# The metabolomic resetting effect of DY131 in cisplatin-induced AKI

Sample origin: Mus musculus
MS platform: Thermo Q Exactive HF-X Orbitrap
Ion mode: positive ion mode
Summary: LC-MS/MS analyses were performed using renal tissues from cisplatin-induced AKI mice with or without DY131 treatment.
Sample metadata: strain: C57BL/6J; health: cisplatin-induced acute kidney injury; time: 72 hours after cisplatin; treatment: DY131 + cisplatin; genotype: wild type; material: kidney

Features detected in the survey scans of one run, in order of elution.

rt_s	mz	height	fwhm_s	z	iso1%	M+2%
666	177.1	2.1e4	20	-	-	-
666	265.1	1.6e4	9	-	-	-
666	196.2	1.1e4	6	-	-	-
666	220.1	7.6e3	34	-	-	-
667	194.2	1.1e5	15	-	-	-
667	124.1	7.0e4	24	-	-	-
667	256.3	6.9e4	20	-	-	-
667	182.1	3.2e4	36	-	-	-
667	184.1	1.4e4	17	-	-	-
667	198.1	1.3e4	24	-	-	-
667	292.2	1.1e4	22	-	-	-
667	229.1	1.0e4	16	-	-	-
667	78.9	7.2e3	11	-	-	-
667	524.4	5.9e3	18	-	-	-
668	169.1	2.2e5	23	-	-	-
668	226.2	1.3e5	14	-	-	-
668	85.1	2.5e4	9	-	-	-
669	153.1	7.0e4	9	-	-	-
669	95.1	5.5e4	25	-	-	-
669	179.1	2.0e4	21	-	-	-
669	496.3	1.4e4	23	-	-	-
669	231.0	1.2e4	31	-	-	-
669	217.1	6.6e3	16	-	-	-
669	137.0	2.3e5	18	-	-	-
669	108.1	4.7e4	22	-	-	-
669	806.6	2.4e4	47	-	-	-
669	197.1	1.2e4	4	-	-	-
669	768.6	6.4e3	11	-	-	-
670	167.2	8.4e4	15	-	-	-
670	184.2	1.3e4	9	-	-	-
670	223.0	7.0e3	33	-	-	-
670	365.1	6.4e3	7	-	-	-
671	793.6	1.4e4	16	-	-	-
671	196.1	9.9e3	7	-	-	-
671	260.2	9.5e3	11	-	-	-
672	338.1	1.2e4	58	-	-	-
672	786.6	6.7e3	6	-	-	-
673	142.1	8.9e4	24	-	-	-
673	82.1	1.2e4	9	-	-	-
674	226.2	1.3e5	5	-	-	-
674	268.1	3.4e4	51	-	-	-
674	247.1	3.1e4	37	-	-	-
674	163.1	2.1e4	36	-	-	-
674	782.6	1.6e4	36	-	-	-
674	807.6	1.6e4	42	1	55	-
674	417.2	9.5e3	12	-	-	-
674	309.9	7.4e3	9	-	-	-
674	254.2	7.2e3	19	-	-	-
674	612.2	6.8e3	17	-	-	-
675	208.2	2.1e5	12	-	-	-
675	243.1	4.5e4	47	-	-	-
675	241.1	1.3e4	28	-	-	-
675	204.1	1.2e4	10	-	-	-
675	197.1	1.2e4	9	-	-	-
676	182.1	3.8e4	7	-	-	-
676	222.1	3.4e4	20	1	25	-
676	611.2	1.0e4	24	-	-	-
676	205.1	9.8e3	19	-	-	-
676	75.1	6.0e3	5	-	-	-
677	196.2	1.2e4	14	-	-	-
677	214.1	8.3e3	17	-	-	-
677	810.6	6.7e3	7	-	-	-
677	221.1	4.8e3	9	-	-	-
678	784.6	1.1e4	46	-	-	-
679	182.1	3.3e4	5	-	-	-
679	192.1	9.4e3	12	-	-	-
680	208.2	2.1e5	5	-	-	-
680	226.2	1.2e5	7	-	-	-
680	792.6	2.4e4	49	-	-	-
680	266.1	2.3e4	38	-	-	-
680	280.1	1.8e4	23	-	-	-
680	759.6	1.7e4	29	-	-	-
680	329.2	7.2e3	9	-	-	-
681	197.1	1.3e4	25	-	-	-
682	242.2	1.5e4	13	-	-	-
683	783.6	9.2e3	31	-	-	-
684	108.1	5.0e4	36	-	-	-
684	95.1	4.6e4	7	-	-	-
684	758.6	2.2e4	41	-	-	-
684	184.1	1.3e4	15	-	-	-
685	194.2	1.2e5	18	-	-	-
685	124.1	7.2e4	15	-	-	-
685	74.1	6.0e4	26	-	-	-
685	182.1	3.6e4	22	-	-	-
685	236.1	2.6e4	7	-	-	-
685	238.2	2.3e4	75	-	-	-
685	760.6	1.1e4	44	-	-	-
685	295.1	9.3e3	13	-	-	-
686	113.1	3.9e5	26	-	-	-
686	213.2	2.2e4	37	-	-	-
686	288.3	2.0e5	10	1	18	-
686	310.2	7.3e4	63	-	-	-
686	224.2	2.4e4	8	-	-	-
686	684.2	1.4e4	28	-	-	-
686	432.2	1.2e4	49	-	-	-
686	240.1	1.0e4	32	-	-	-
686	284.2	7.7e3	5	-	-	-
687	208.2	2.1e5	6	-	-	-
687	142.1	9.1e4	10	-	-	-
687	189.1	5.9e3	19	-	-	-
